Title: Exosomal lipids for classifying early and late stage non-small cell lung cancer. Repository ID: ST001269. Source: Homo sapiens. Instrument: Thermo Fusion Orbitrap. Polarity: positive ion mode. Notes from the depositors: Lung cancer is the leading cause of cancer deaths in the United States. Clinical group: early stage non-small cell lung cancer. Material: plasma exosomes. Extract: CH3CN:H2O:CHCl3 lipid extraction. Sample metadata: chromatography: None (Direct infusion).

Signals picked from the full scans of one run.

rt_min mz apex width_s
6.73 684.203 1.6e5 54
6.73 948.720 1.5e5 27
6.73 316.175 1.5e5 70
6.82 350.207 1.6e5 75
6.82 372.231 1.3e5 48
6.91 1048.773 1.4e5 91
7.00 301.204 2.0e5 75
7.09 377.233 1.8e5 65
7.09 922.786 1.8e5 102
7.18 850.542 1.9e5 210
7.18 344.207 1.9e5 140
7.18 214.253 1.7e5 134
7.18 774.601 1.5e5 27
7.27 503.325 1.2e6 172
7.27 417.218 3.0e5 38
7.27 293.191 1.9e5 54
7.27 767.578 1.7e5 134
7.27 666.464 1.5e5 54
7.36 900.801 1.0e6 129
7.36 569.460 3.9e5 65
7.36 318.218 2.0e5 113
7.36 419.316 1.7e5 403
7.36 429.260 1.5e5 27
7.45 702.563 2.2e5 43
7.45 745.557 2.0e5 59
7.45 797.625 1.6e5 65
7.45 768.554 1.5e5 43
7.45 642.610 1.5e5 70
7.54 902.817 9.1e5 38
7.54 693.484 2.0e5 156
7.54 294.206 1.7e5 102
7.54 195.138 1.5e5 102
7.62 808.585 2.0e6 102
7.62 1057.928 1.5e5 102
7.71 874.786 3.1e6 70
7.71 529.385 1.9e5 70
7.71 758.222 1.8e5 70
7.71 517.903 1.6e5 70
7.71 316.175 1.4e5 59
7.80 473.279 2.0e5 441
7.89 608.385 3.3e6 22
7.89 750.559 2.7e6 22
7.89 764.574 2.6e6 22
7.89 389.257 1.7e6 70
7.89 652.412 1.7e6 22
7.89 415.254 1.6e6 22
7.89 932.726 1.5e6 22
7.89 736.543 1.4e6 48
7.89 696.438 9.4e5 27
7.89 736.433 7.9e5 22
7.89 459.280 6.8e5 22
7.89 649.384 5.7e5 38
7.89 518.317 4.0e5 81
7.89 529.414 4.0e5 102
7.89 485.388 3.8e5 54
7.89 670.510 3.7e5 54
7.89 474.291 3.7e5 113
7.89 430.265 3.4e5 253
7.89 698.541 3.4e5 140
7.89 573.440 3.4e5 102
7.89 562.343 3.2e5 387
7.89 948.720 3.0e5 177
7.89 301.205 2.8e5 113
7.89 700.484 2.7e5 38
7.89 602.375 2.4e5 199
7.89 996.600 2.4e5 199
7.89 757.448 2.1e5 468
7.98 417.218 2.8e5 22
7.98 180.138 2.4e5 59
7.98 372.101 1.7e5 65
7.98 256.300 1.6e5 81
8.07 549.507 2.0e5 70
8.07 714.618 1.6e5 290
8.25 782.558 1.6e5 113
8.34 874.786 3.3e6 70
8.34 900.801 1.0e6 97
8.34 277.180 1.9e5 387
8.34 853.726 1.8e5 177
8.34 797.625 1.5e5 48
8.43 815.700 7.0e5 97
8.43 537.165 2.0e5 559
8.43 1324.263 1.8e5 108
8.43 924.801 1.7e5 113
8.43 541.348 1.6e5 65
8.52 1335.023 1.6e5 97
8.61 463.150 1.8e5 75
8.70 173.449 5.1e5 86
8.70 877.726 1.9e5 549
8.70 551.632 1.7e5 102
8.70 558.349 1.6e5 75
8.97 214.253 1.6e5 102
9.06 420.277 1.8e5 59
9.15 787.669 1.1e6 516
9.15 757.622 1.9e5 226
9.15 768.554 1.7e5 129
9.24 693.484 2.1e5 102
9.24 649.466 2.1e5 81
9.24 767.578 1.8e5 86
9.24 996.600 1.6e5 81
9.24 642.610 1.6e5 48
9.51 394.257 2.2e5 140
9.60 491.796 1.9e5 118
9.69 796.585 1.4e5 91
9.78 318.218 1.7e5 65
9.78 538.431 1.4e5 43
9.87 874.786 3.0e6 43
9.87 808.585 1.8e6 91
9.96 779.593 1.7e5 32
9.96 429.260 1.4e5 70
9.96 644.420 1.4e5 108
10.22 523.359 1.8e5 59
